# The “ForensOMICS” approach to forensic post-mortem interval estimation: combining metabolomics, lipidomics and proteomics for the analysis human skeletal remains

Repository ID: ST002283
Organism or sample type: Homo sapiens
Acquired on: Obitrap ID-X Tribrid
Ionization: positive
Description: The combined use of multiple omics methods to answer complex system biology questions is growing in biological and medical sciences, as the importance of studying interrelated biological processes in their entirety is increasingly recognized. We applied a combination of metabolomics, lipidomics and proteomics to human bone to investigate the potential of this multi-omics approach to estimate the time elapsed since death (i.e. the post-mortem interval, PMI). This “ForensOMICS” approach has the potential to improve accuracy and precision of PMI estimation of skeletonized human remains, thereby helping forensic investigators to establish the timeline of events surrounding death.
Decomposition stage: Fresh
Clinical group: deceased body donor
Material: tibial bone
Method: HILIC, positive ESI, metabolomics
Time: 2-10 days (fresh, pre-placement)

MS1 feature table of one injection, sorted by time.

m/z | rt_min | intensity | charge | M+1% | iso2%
596.711 | 4.82 | 1.1e5 | - | - | -
468.244 | 4.82 | 9.1e4 | - | - | -
820.010 | 4.82 | 9.0e4 | - | - | -
305.156 | 4.82 | 8.7e4 | - | - | -
464.235 | 4.82 | 7.0e4 | - | - | -
508.993 | 4.82 | 6.5e4 | - | - | -
946.150 | 4.82 | 6.1e4 | - | - | -
666.467 | 4.82 | 6.0e4 | - | - | -
217.104 | 4.82 | 6.0e4 | - | - | -
256.128 | 4.82 | 5.9e4 | - | - | -
611.051 | 4.83 | 1.0e5 | - | - | -
119.035 | 4.83 | 7.4e4 | - | - | -
241.129 | 4.83 | 6.2e4 | - | - | -
136.066 | 4.84 | 2.2e5 | 1 | 16 | 27
552.350 | 4.84 | 1.7e5 | - | - | -
442.229 | 4.84 | 1.6e5 | - | - | -
312.154 | 4.84 | 1.5e5 | - | - | -
583.409 | 4.84 | 9.9e4 | - | - | -
183.112 | 4.84 | 6.6e4 | - | - | -
637.112 | 4.84 | 6.6e4 | - | - | -
424.363 | 4.84 | 5.9e4 | - | - | -
554.368 | 4.85 | 8.0e4 | - | - | -
798.503 | 4.85 | 7.1e4 | - | - | -
126.054 | 4.88 | 3.7e5 | - | - | -
709.444 | 4.88 | 2.9e5 | 2 | 52 | -
523.000 | 4.88 | 2.1e5 | - | - | -
728.587 | 4.88 | 1.7e5 | - | - | -
552.685 | 4.88 | 1.6e5 | - | - | -
330.165 | 4.88 | 1.5e5 | - | - | -
577.365 | 4.88 | 1.5e5 | - | - | -
771.049 | 4.88 | 1.4e5 | - | - | -
553.723 | 4.88 | 1.3e5 | - | - | -
549.060 | 4.88 | 1.2e5 | - | - | -
621.769 | 4.88 | 1.2e5 | 3 | 115 | -
483.877 | 4.88 | 1.1e5 | - | - | -
690.994 | 4.88 | 1.1e5 | - | - | -
538.344 | 4.88 | 1.1e5 | - | - | -
464.298 | 4.88 | 1.0e5 | - | - | -
822.571 | 4.88 | 9.6e4 | - | - | -
622.395 | 4.88 | 8.1e4 | - | - | -
139.122 | 4.88 | 7.1e4 | - | - | -
540.445 | 4.88 | 6.7e4 | - | - | -
569.067 | 4.88 | 6.7e4 | - | - | -
888.109 | 4.88 | 6.7e4 | - | - | -
344.253 | 4.88 | 6.4e4 | - | - | -
401.763 | 4.88 | 6.2e4 | - | - | -
380.179 | 4.88 | 5.9e4 | - | - | -
279.169 | 4.89 | 1.7e5 | 1 | 14 | -
199.107 | 4.89 | 6.4e4 | - | - | -
267.105 | 4.91 | 2.6e5 | - | - | -
212.102 | 4.91 | 1.6e5 | - | - | -
228.097 | 4.91 | 1.5e5 | - | - | -
171.123 | 4.91 | 1.4e5 | - | - | -
252.095 | 4.92 | 1.6e5 | - | - | -
174.123 | 4.93 | 3.8e5 | 1 | 9 | -
245.124 | 4.93 | 5.8e4 | - | - | -
184.063 | 4.93 | 2.3e5 | - | - | -
144.982 | 4.93 | 2.2e5 | - | - | -
636.342 | 4.93 | 7.7e4 | - | - | -
131.081 | 4.93 | 7.2e4 | - | - | -
482.323 | 4.94 | 2.7e5 | 1 | 28 | -
351.163 | 4.94 | 1.8e5 | - | - | -
173.460 | 4.94 | 1.6e5 | - | - | -
489.313 | 4.94 | 1.1e5 | - | - | -
453.784 | 4.94 | 1.0e5 | - | - | -
493.984 | 4.94 | 9.1e4 | - | - | -
469.360 | 4.94 | 7.4e4 | - | - | -
880.613 | 4.94 | 7.4e4 | - | - | -
524.707 | 4.94 | 7.1e4 | - | - | -
495.813 | 4.94 | 6.1e4 | - | - | -
467.801 | 4.94 | 6.0e4 | - | - | -
223.068 | 4.95 | 6.4e4 | - | - | -
666.129 | 4.95 | 5.9e4 | 3 | 67 | -
592.316 | 4.98 | 1.5e5 | - | - | -
245.185 | 4.98 | 1.3e5 | - | - | -
401.261 | 4.98 | 1.1e5 | - | - | -
270.144 | 4.98 | 1.0e5 | - | - | -
599.880 | 4.98 | 1.0e5 | - | - | -
355.208 | 4.98 | 9.7e4 | - | - | -
644.407 | 4.98 | 8.1e4 | - | - | -
612.759 | 4.98 | 7.6e4 | - | - | -
578.746 | 4.98 | 6.7e4 | - | - | -
526.297 | 4.98 | 6.3e4 | - | - | -
201.086 | 4.98 | 6.1e4 | - | - | -
143.117 | 4.99 | 9.5e4 | - | - | -
319.137 | 5.01 | 1.0e5 | - | - | -
297.155 | 5.01 | 8.4e4 | - | - | -
141.102 | 5.02 | 6.8e4 | - | - | -
449.211 | 5.04 | 9.4e4 | - | - | -
475.218 | 5.04 | 8.7e4 | - | - | -
514.226 | 5.05 | 1.7e5 | 1 | 25 | -
114.066 | 5.05 | 1.5e5 | - | - | -
422.200 | 5.05 | 5.9e4 | - | - | -
478.190 | 5.06 | 2.7e5 | 1 | 25 | -
427.229 | 5.06 | 1.0e5 | - | - | -
137.051 | 5.07 | 2.2e5 | - | - | -
456.208 | 5.07 | 1.9e5 | 1 | 28 | -
548.290 | 5.08 | 2.3e5 | - | - | -
175.001 | 5.08 | 1.2e5 | - | - | -
509.219 | 5.08 | 9.1e4 | - | - | -
349.183 | 5.08 | 8.7e4 | - | - | -
553.245 | 5.08 | 7.8e4 | - | - | -
729.590 | 5.08 | 7.7e4 | - | - | -
281.967 | 5.08 | 7.0e4 | - | - | -
567.694 | 5.08 | 6.4e4 | - | - | -
589.822 | 5.08 | 5.9e4 | - | - | -
273.083 | 5.09 | 1.5e5 | - | - | -
258.952 | 5.09 | 1.0e5 | - | - | -
137.498 | 5.09 | 7.5e4 | - | - | -
136.593 | 5.09 | 7.4e4 | - | - | -
114.060 | 5.09 | 6.1e4 | - | - | -
317.047 | 5.09 | 6.0e4 | - | - | -
110.034 | 5.10 | 6.5e4 | - | - | -
464.633 | 5.10 | 6.4e4 | - | - | -
325.150 | 5.11 | 6.4e4 | - | - | -
568.733 | 5.12 | 1.1e5 | - | - | -
341.181 | 5.12 | 6.9e4 | - | - | -
250.104 | 5.13 | 1.3e5 | - | - | -
636.779 | 5.13 | 1.1e5 | - | - | -
181.009 | 5.13 | 1.0e5 | - | - | -
622.439 | 5.13 | 9.5e4 | - | - | -
858.599 | 5.13 | 9.4e4 | - | - | -
651.454 | 5.13 | 7.2e4 | - | - | -
549.293 | 5.13 | 6.9e4 | - | - | -
272.086 | 5.14 | 1.0e5 | - | - | -
113.723 | 5.14 | 7.1e4 | - | - | -
173.459 | 5.15 | 1.0e5 | - | - | -
115.063 | 5.17 | 3.2e5 | - | - | -
249.106 | 5.17 | 1.0e5 | - | - | -
235.973 | 5.18 | 9.6e4 | - | - | -
114.410 | 5.18 | 6.1e4 | - | - | -
665.795 | 5.18 | 6.0e4 | - | - | -
115.063 | 5.19 | 3.4e5 | - | - | -
173.462 | 5.19 | 1.9e5 | - | - | -
626.061 | 5.20 | 6.4e4 | - | - | -
136.048 | 5.21 | 3.7e5 | - | - | -
293.121 | 5.21 | 1.6e5 | - | - | -
271.139 | 5.21 | 1.2e5 | - | - | -
114.081 | 5.22 | 6.6e4 | - | - | -
174.123 | 5.23 | 2.6e5 | - | - | -
612.759 | 5.23 | 7.0e4 | - | - | -
924.137 | 5.23 | 6.5e4 | - | - | -
713.007 | 5.23 | 6.3e4 | - | - | -
841.521 | 5.23 | 6.1e4 | - | - | -
848.513 | 5.23 | 6.1e4 | - | - | -
837.087 | 5.23 | 5.9e4 | - | - | -
289.046 | 5.23 | 5.9e4 | - | - | -
535.399 | 5.27 | 3.7e5 | 1 | 23 | -
734.018 | 5.27 | 3.7e5 | - | - | -
813.571 | 5.27 | 3.2e5 | - | - | -
254.117 | 5.27 | 2.5e5 | - | - | -
504.264 | 5.27 | 2.5e5 | - | - | -
643.404 | 5.27 | 2.3e5 | - | - | -
563.402 | 5.27 | 2.3e5 | - | - | -
144.982 | 5.27 | 2.2e5 | - | - | -
836.085 | 5.27 | 2.2e5 | - | - | -
524.372 | 5.27 | 1.7e5 | - | - | -
857.596 | 5.27 | 1.4e5 | - | - | -
879.609 | 5.27 | 1.3e5 | - | - | -
660.984 | 5.27 | 1.3e5 | - | - | -
552.350 | 5.27 | 1.3e5 | - | - | -
593.087 | 5.27 | 1.1e5 | - | - | -
509.219 | 5.27 | 1.1e5 | - | - | -
553.723 | 5.27 | 1.1e5 | - | - | -
865.595 | 5.27 | 1.0e5 | 1 | 32 | -
578.412 | 5.27 | 9.7e4 | - | - | -
479.309 | 5.27 | 7.9e4 | - | - | -
688.432 | 5.27 | 7.4e4 | - | - | -
512.414 | 5.27 | 7.3e4 | - | - | -
732.459 | 5.27 | 7.2e4 | - | - | -
371.227 | 5.27 | 7.0e4 | - | - | -
468.388 | 5.27 | 6.3e4 | - | - | -
666.129 | 5.27 | 6.2e4 | - | - | -
139.086 | 5.27 | 6.1e4 | - | - | -
564.071 | 5.27 | 5.9e4 | - | - | -
524.451 | 5.27 | 5.8e4 | - | - | -
682.496 | 5.28 | 3.0e5 | - | - | -
214.118 | 5.28 | 3.0e5 | 1 | 11 | -
777.542 | 5.28 | 2.3e5 | - | - | -
523.334 | 5.28 | 1.6e5 | - | - | -
550.417 | 5.28 | 1.5e5 | 2 | 40 | -
690.493 | 5.28 | 1.4e5 | 2 | 46 | -
775.983 | 5.28 | 1.2e5 | - | - | -
843.581 | 5.28 | 1.1e5 | 1 | 46 | -
793.062 | 5.28 | 9.3e4 | - | - | -
577.866 | 5.28 | 8.4e4 | - | - | -
721.505 | 5.28 | 7.8e4 | - | - | -
445.287 | 5.28 | 7.7e4 | - | - | -
226.079 | 5.28 | 7.3e4 | - | - | -
533.841 | 5.28 | 6.8e4 | - | - | -
539.717 | 5.28 | 6.8e4 | - | - | -
555.853 | 5.28 | 6.0e4 | - | - | -
612.425 | 5.28 | 6.0e4 | - | - | -
461.242 | 5.28 | 5.8e4 | - | - | -
598.084 | 5.29 | 6.1e4 | 3 | 79 | -
200.102 | 5.30 | 8.1e4 | - | - | -
171.076 | 5.30 | 5.9e4 | - | - | -
465.193 | 5.31 | 1.7e5 | - | - | -
138.091 | 5.33 | 2.4e5 | 1 | 9 | -
483.186 | 5.33 | 8.3e4 | - | - | -
